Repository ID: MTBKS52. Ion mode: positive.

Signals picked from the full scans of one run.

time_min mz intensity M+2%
17.04 390.299 3.8e1 -
17.04 209.153 3.4e1 -
17.04 721.560 3.3e1 -
17.04 249.172 3.3e1 -
17.04 339.784 3.1e1 -
17.04 487.367 3.0e1 -
17.04 184.166 2.2e1 -
17.04 541.551 1.5e1 -
17.05 339.648 6.3e1 -
17.05 392.308 6.3e1 -
17.05 240.234 6.2e1 -
17.05 700.650 3.7e1 -
17.05 296.296 2.6e1 -
17.05 541.432 1.7e1 -
17.06 650.656 7.7e1 -
17.06 685.430 7.1e1 -
17.06 211.168 4.9e1 -
17.06 954.607 4.8e1 -
17.06 251.181 4.2e1 -
17.06 651.648 3.4e1 -
17.06 340.774 3.0e1 -
17.07 567.561 3.9e1 -
17.07 712.653 2.9e1 -
17.07 527.411 1.7e1 -
17.08 146.982 5.1e1 -
17.08 637.634 4.5e1 -
17.08 391.296 4.1e1 -
17.08 716.682 3.2e1 -
17.08 482.429 2.4e1 -
17.08 705.528 2.2e1 -
17.09 666.683 4.8e1 -
17.09 670.619 3.7e1 -
17.09 584.598 2.7e1 -
17.09 726.657 2.6e1 -
17.09 678.451 1.8e1 -
17.09 112.085 1.8e1 -
17.10 576.542 7.4e1 -
17.10 552.544 7.3e1 -
17.10 548.510 5.3e1 -
17.10 647.612 4.7e1 -
17.10 401.293 3.6e1 -
17.10 357.265 3.6e1 -
17.10 355.279 2.5e1 -
17.10 558.504 2.4e1 -
17.10 364.341 1.9e1 -
17.10 775.601 1.4e1 -
17.11 658.607 6.2e1 -
17.11 628.562 5.7e1 -
17.11 182.191 5.5e1 -
17.11 686.641 4.8e1 -
17.11 542.561 2.1e1 -
17.11 577.390 1.9e1 -
17.12 550.528 6.4e1 -
17.12 652.668 6.4e1 -
17.12 588.528 5.4e1 -
17.12 549.505 4.2e1 -
17.12 671.616 3.7e1 -
17.12 410.342 1.5e1 -
17.12 149.025 1.3e1 -
17.12 662.645 7.3e1 -
17.12 560.497 4.8e1 -
17.12 706.673 4.8e1 -
17.12 563.514 4.7e1 -
17.12 524.502 4.4e1 -
17.12 569.565 3.4e1 -
17.12 506.464 3.2e1 -
17.12 112.089 2.4e1 -
17.12 424.374 2.0e1 -
17.12 533.348 1.7e1 -
17.12 498.378 1.5e1 -
17.13 593.570 6.8e1 -
17.13 605.557 5.5e1 -
17.13 588.544 5.3e1 -
17.13 551.525 4.5e1 -
17.13 670.609 4.3e1 -
17.13 598.608 4.2e1 -
17.13 586.527 3.6e1 -
17.13 522.490 3.6e1 -
17.13 713.623 1.9e1 -
17.13 961.574 1.8e1 -
17.14 649.636 6.3e1 -
17.14 625.608 5.0e1 -
17.14 399.303 4.1e1 -
17.14 673.618 4.1e1 -
17.14 523.486 3.6e1 -
17.14 512.513 3.6e1 -
17.14 724.680 3.5e1 -
17.14 509.474 2.9e1 -
17.14 102.088 2.5e1 -
17.14 322.314 2.4e1 -
17.14 491.427 1.9e1 -
17.14 745.611 1.6e1 -
17.15 536.504 7.5e1 -
17.15 688.656 5.2e1 -
17.15 539.515 4.6e1 -
17.15 415.294 2.5e1 -
17.15 452.402 2.3e1 -
17.15 933.506 1.5e1 -
17.16 610.615 7.3e1 -
17.16 706.692 4.9e1 -
17.16 730.693 4.4e1 -
17.16 102.129 3.3e1 -
17.16 226.956 2.0e1 -
17.17 607.586 7.1e1 -
17.17 684.624 4.0e1 -
17.17 385.291 3.9e1 -
17.17 557.463 3.0e1 -
17.17 538.523 6.3e1 -
17.17 603.555 6.2e1 -
17.17 656.598 4.7e1 -
17.17 716.668 4.2e1 -
17.17 526.526 4.0e1 -
17.17 429.312 3.5e1 -
17.17 715.644 3.0e1 -
17.17 575.397 2.6e1 -
17.18 554.557 7.4e1 -
17.18 635.614 7.1e1 -
17.18 550.519 6.6e1 -
17.18 672.621 6.5e1 -
17.18 623.614 6.4e1 -
17.18 602.551 5.9e1 -
17.18 574.516 5.1e1 -
17.18 401.289 4.7e1 -
17.18 670.615 4.7e1 -
17.18 572.511 4.2e1 -
17.18 583.592 3.4e1 -
17.18 681.675 3.0e1 -
17.18 505.434 2.9e1 -
17.18 492.447 2.3e1 -
17.19 647.612 7.3e1 -
17.19 579.560 6.0e1 -
17.19 567.558 5.6e1 -
17.19 575.512 4.9e1 -
17.19 510.480 4.2e1 -
17.19 313.232 3.0e1 -
17.19 492.438 2.3e1 -
17.20 605.567 7.1e1 -
17.20 591.551 6.1e1 -
17.20 586.515 5.2e1 -
17.20 419.315 4.4e1 -
17.20 718.684 4.3e1 -
17.20 531.368 2.5e1 -
17.20 380.336 2.3e1 -
17.20 511.483 2.3e1 -
17.20 470.465 1.9e1 -
17.21 688.641 7.2e1 -
17.21 674.640 7.0e1 -
17.21 678.670 6.8e1 -
17.21 663.641 5.3e1 -
17.21 368.395 3.3e1 -
17.21 112.090 2.4e1 -
17.21 513.517 1.8e1 -
17.22 588.537 6.5e1 -
17.22 554.550 5.7e1 -
17.22 694.692 5.4e1 -
17.22 669.610 5.1e1 -
17.22 589.534 4.7e1 -
17.22 601.537 4.7e1 -
17.22 561.504 4.4e1 -
17.22 734.714 4.3e1 -
17.22 546.494 3.5e1 -
17.22 103.958 2.9e1 -
17.22 509.484 2.9e1 -
17.22 498.496 2.8e1 -
17.22 733.704 2.4e1 -
17.22 394.339 2.1e1 -
17.22 478.447 1.3e1 -
17.23 595.578 6.7e1 -
17.23 617.567 6.7e1 -
17.23 602.561 6.2e1 -
17.23 577.537 6.0e1 -
17.23 441.294 5.1e1 -
17.23 551.517 4.3e1 -
17.23 445.314 3.1e1 -
17.23 533.468 2.9e1 -
17.23 501.389 1.9e1 -
17.23 581.566 7.2e1 -
17.23 562.523 6.4e1 -
17.23 600.536 6.0e1 -
17.23 615.535 5.4e1 -
17.23 658.622 5.1e1 -
17.23 642.581 4.8e1 -
17.23 357.261 4.6e1 -
17.23 679.664 4.3e1 -
17.23 547.478 3.9e1 -
17.23 528.550 3.0e1 -
17.23 480.433 2.2e1 -
17.24 692.672 7.2e1 -
17.24 609.596 6.6e1 -
17.24 659.605 5.6e1 -
17.24 565.541 5.4e1 -
17.24 668.627 5.3e1 -
17.24 226.951 1.9e1 -
17.25 660.629 7.2e1 -
17.25 607.580 6.8e1 -
17.25 631.573 5.4e1 -
17.25 535.491 4.1e1 -
17.25 520.480 3.7e1 -
17.25 542.558 3.0e1 -
17.25 529.409 3.0e1 -
